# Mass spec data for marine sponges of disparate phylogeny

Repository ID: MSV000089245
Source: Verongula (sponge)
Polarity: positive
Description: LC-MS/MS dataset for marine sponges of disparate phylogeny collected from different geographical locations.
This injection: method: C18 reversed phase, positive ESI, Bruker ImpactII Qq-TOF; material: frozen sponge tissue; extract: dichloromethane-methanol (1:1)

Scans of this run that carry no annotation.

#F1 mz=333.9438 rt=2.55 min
{"m_z": [197.967, 276.885, 278.883, 199.965, 198.970, 277.889, 119.049],
 "h": [100, 81, 18, 11, 3, 3, 2]}

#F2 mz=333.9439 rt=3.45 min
{"m_z": [197.967, 276.885, 278.883, 199.965, 198.970, 277.888, 119.049],
 "h": [100, 82, 18, 11, 3, 3, 2]}

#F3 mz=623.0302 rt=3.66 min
{"m_z": [623.032, 540.006, 393.970],
 "h": [100, 74, 39]}

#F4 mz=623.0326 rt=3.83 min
{"m_z": [623.032, 540.007, 393.971, 477.990],
 "h": [100, 87, 39, 35]}

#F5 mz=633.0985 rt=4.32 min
{"m_z": [316.054, 318.052, 256.980, 258.978, 214.969, 216.968, 633.097, 317.057, 319.056, 210.975, 631.101, 238.968, 212.973],
 "h": [100, 92, 36, 31, 16, 14, 13, 12, 12, 6, 6, 5, 5]}

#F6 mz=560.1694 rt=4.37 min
{"m_z": [318.052, 316.054, 258.978, 256.980, 216.967, 214.970, 319.055, 317.056, 212.973, 210.975, 240.969, 178.063, 238.970, 259.981, 257.984],
 "h": [100, 99, 27, 26, 19, 18, 14, 13, 7, 7, 4, 4, 4, 3, 3]}

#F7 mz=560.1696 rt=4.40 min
{"m_z": [318.052, 316.054, 256.980, 258.978, 214.970, 216.968, 317.057, 319.055, 212.973, 210.975, 178.063, 238.971, 259.980, 257.984, 240.969, 557.042],
 "h": [100, 98, 27, 27, 18, 17, 14, 11, 6, 5, 4, 4, 4, 3, 3, 2]}

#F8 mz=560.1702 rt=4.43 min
{"m_z": [316.054, 318.052, 256.980, 258.978, 216.968, 214.970, 317.057, 319.054, 210.975, 212.973, 178.063, 259.981, 257.984, 240.968, 238.970, 557.042],
 "h": [100, 99, 28, 27, 17, 16, 15, 14, 6, 6, 4, 4, 3, 3, 2, 2]}

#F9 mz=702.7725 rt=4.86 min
{"m_z": [361.881, 363.879, 359.883, 362.885, 242.970, 240.973, 360.887, 364.882, 241.965, 379.892, 381.890],
 "h": [100, 62, 21, 13, 8, 8, 6, 5, 3, 3, 2]}

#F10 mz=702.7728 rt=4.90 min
{"m_z": [361.882, 363.880, 359.883, 242.970, 240.973, 362.885, 364.882],
 "h": [100, 59, 20, 14, 13, 12, 5]}

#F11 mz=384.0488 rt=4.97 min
{"m_z": [110.071, 384.049, 382.050, 200.973, 111.074, 98.070],
 "h": [100, 40, 32, 6, 6, 3]}

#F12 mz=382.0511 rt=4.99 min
{"m_z": [110.071, 382.051, 198.975, 200.973, 111.074, 95.061, 126.066, 98.071, 242.971],
 "h": [100, 42, 10, 6, 5, 3, 2, 2, 2]}

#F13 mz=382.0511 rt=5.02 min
{"m_z": [110.071, 382.051, 198.975, 200.973, 111.074, 98.071, 95.061],
 "h": [100, 35, 7, 6, 4, 3, 3]}

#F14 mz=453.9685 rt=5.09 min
{"m_z": [453.968, 451.970, 102.055, 114.091],
 "h": [100, 40, 15, 6]}

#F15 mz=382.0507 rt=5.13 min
{"m_z": [110.071, 382.051, 111.074, 98.071, 198.975, 200.973],
 "h": [100, 39, 6, 4, 4, 4]}

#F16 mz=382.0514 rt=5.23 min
{"m_z": [110.071, 382.051, 184.960, 126.066, 198.975, 186.957, 111.074, 200.973, 379.952, 346.997, 98.072, 109.039, 284.985, 95.060, 344.997, 127.098, 266.080],
 "h": [100, 39, 7, 6, 5, 5, 5, 5, 3, 3, 3, 2, 2, 2, 2, 2, 2]}

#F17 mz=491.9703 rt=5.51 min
{"m_z": [110.071, 491.970, 489.973, 153.077, 98.071, 122.071, 127.097, 109.064, 111.074],
 "h": [100, 33, 15, 10, 5, 5, 4, 4, 4]}

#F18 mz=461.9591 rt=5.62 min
{"m_z": [110.071, 461.960, 459.962, 111.074, 98.071],
 "h": [100, 35, 14, 5, 4]}

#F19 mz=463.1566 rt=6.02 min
{"m_z": [463.156, 110.071, 338.141, 245.072, 246.078, 445.145, 244.064, 185.132, 431.210],
 "h": [100, 13, 12, 11, 10, 9, 7, 5, 5]}

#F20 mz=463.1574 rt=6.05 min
{"m_z": [463.155, 110.071, 445.145, 338.143, 246.078, 245.072, 431.211, 433.226, 450.252, 185.131, 213.127, 244.063, 121.101],
 "h": [100, 18, 12, 10, 10, 9, 9, 8, 7, 6, 5, 5, 5]}

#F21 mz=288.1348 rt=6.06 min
{"m_z": [256.107, 241.084, 156.068, 171.092, 257.110, 154.065, 242.087, 144.080, 240.077, 184.063, 210.041, 286.142],
 "h": [100, 48, 18, 17, 15, 7, 6, 6, 4, 4, 3, 3]}

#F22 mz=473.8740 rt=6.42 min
{"m_z": [473.873, 471.876, 102.055, 296.877, 117.078, 349.867, 256.094],
 "h": [100, 25, 21, 8, 8, 5, 3]}

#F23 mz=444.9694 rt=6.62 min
{"m_z": [110.071, 444.969, 442.971, 239.960, 237.962, 111.074, 98.072, 318.879, 127.098],
 "h": [100, 32, 13, 6, 6, 5, 3, 2, 2]}

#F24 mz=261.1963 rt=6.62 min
{"m_z": [261.196, 111.044, 244.170, 121.101, 150.091, 125.071, 199.098, 136.076, 259.120, 108.081],
 "h": [100, 10, 8, 7, 6, 6, 5, 5, 5, 4]}

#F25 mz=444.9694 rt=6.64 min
{"m_z": [110.071, 444.969, 442.971, 237.962, 239.960, 111.074, 98.071, 127.098, 318.879],
 "h": [100, 32, 13, 6, 6, 5, 4, 2, 2]}

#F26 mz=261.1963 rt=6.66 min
{"m_z": [261.196, 111.044, 244.170, 121.101, 199.097, 110.047, 259.119, 136.076, 143.060],
 "h": [100, 13, 12, 8, 6, 6, 6, 5, 5]}

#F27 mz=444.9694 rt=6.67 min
{"m_z": [110.071, 444.970, 442.972, 237.962, 239.961, 111.074, 98.071, 127.098, 318.879],
 "h": [100, 32, 13, 6, 6, 5, 3, 2, 2]}

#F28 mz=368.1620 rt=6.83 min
{"m_z": [256.169, 368.161, 257.172, 338.143, 161.084, 162.091, 171.117, 241.146, 185.133, 164.107, 121.101, 188.107, 258.180],
 "h": [100, 29, 20, 13, 6, 6, 5, 5, 3, 3, 2, 2, 2]}

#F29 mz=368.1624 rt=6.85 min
{"m_z": [256.169, 338.143, 368.161, 257.173, 161.083, 162.090, 171.117, 185.132, 241.146, 136.124, 164.106, 258.181, 150.092, 219.019, 107.086, 95.086, 93.070, 121.101],
 "h": [100, 29, 25, 19, 7, 7, 5, 4, 4, 3, 3, 3, 3, 3, 3, 2, 2, 2]}

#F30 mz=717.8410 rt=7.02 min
{"m_z": [717.840, 715.842, 294.879, 378.948, 278.883, 296.877, 292.881, 376.949, 380.946, 276.886, 405.959, 280.882, 352.969, 403.960, 407.956, 240.973, 242.971, 379.949, 699.831, 224.990, 226.988, 218.106, 377.253, 301.228, 354.966, 714.851, 295.883, 350.973, 318.914, 293.884, 319.876, 290.883, 697.833, 377.955, 279.887, 269.959],
 "h": [100, 60, 49, 40, 33, 20, 20, 18, 17, 15, 13, 13, 8, 6, 6, 5, 4, 4, 4, 4, 4, 3, 3, 3, 3, 3, 3, 3, 3, 3, 2, 2, 2, 2, 2, 2]}
